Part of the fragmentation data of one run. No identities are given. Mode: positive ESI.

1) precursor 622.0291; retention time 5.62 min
strong (>30%): 622.0292
medium (5-30%): 540.0111 477.9816 558.0146 401.2873 262.0626 281.0928 373.0562 529.9942 603.2645

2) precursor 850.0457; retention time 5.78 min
strong (>30%): 808.0029
medium (5-30%): 809.0187 561.1489 633.2874 827.9684 714.2679 717.7173 455.0129 369.3098 409.1859

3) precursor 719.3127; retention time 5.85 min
strong (>30%): 719.3107 585.2398
medium (5-30%): 551.1230 587.2549 552.1421 417.0599 438.1927 305.1076 210.8879 415.2082

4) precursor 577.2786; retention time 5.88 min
strong (>30%): 311.1270
medium (5-30%): 306.9198 312.1220 295.1571 557.2912 420.1974 441.3290 331.2193 261.2464 450.2598

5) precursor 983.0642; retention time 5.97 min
strong (>30%): 922.0133 760.0841
medium (5-30%): 868.1859 215.0655 505.8752 728.7544 923.0049 586.0198 372.2246 353.1432

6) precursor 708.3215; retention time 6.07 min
strong (>30%): 648.3025 708.3129 649.2997 588.2740
medium (5-30%): 184.0762 528.2556 337.1069 410.0599 381.1450 468.2359

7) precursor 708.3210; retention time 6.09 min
strong (>30%): 648.2986 708.3138 649.2993 184.0719
medium (5-30%): 266.1886 650.3240 588.2833 267.1912 563.5579 231.1362

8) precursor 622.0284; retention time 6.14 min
strong (>30%): 622.0296
medium (5-30%): 540.0125 386.1710 184.0705 558.0129 522.0793 299.1624 491.1715 590.3554 231.1052

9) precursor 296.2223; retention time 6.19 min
strong (>30%): 253.1982 211.1483 183.1204
medium (5-30%): 281.0504 210.1367 283.0287 207.0377 235.0577 265.0244 181.0958

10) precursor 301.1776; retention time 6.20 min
strong (>30%): 253.1923 254.1957 211.1462 197.1341
medium (5-30%): 183.1230 181.1028 184.1234 281.1306 167.0867 197.1673

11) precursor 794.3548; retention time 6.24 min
strong (>30%): 794.3552 734.3420
medium (5-30%): 674.3165 614.2904 292.2038 352.2303 735.3408 353.1573 475.1877 659.0432

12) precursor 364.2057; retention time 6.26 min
strong (>30%): 364.2081
medium (5-30%): 244.1109 245.1179 228.0906 243.1033 258.1267 232.1924 236.1537 310.1593 257.2278

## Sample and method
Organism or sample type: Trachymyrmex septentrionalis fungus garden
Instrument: maXis
Extract: dichloromethane/methanol
Method: C18 reversed phase, ESI, maXis Q-TOF
Material: fungus garden
Dataset: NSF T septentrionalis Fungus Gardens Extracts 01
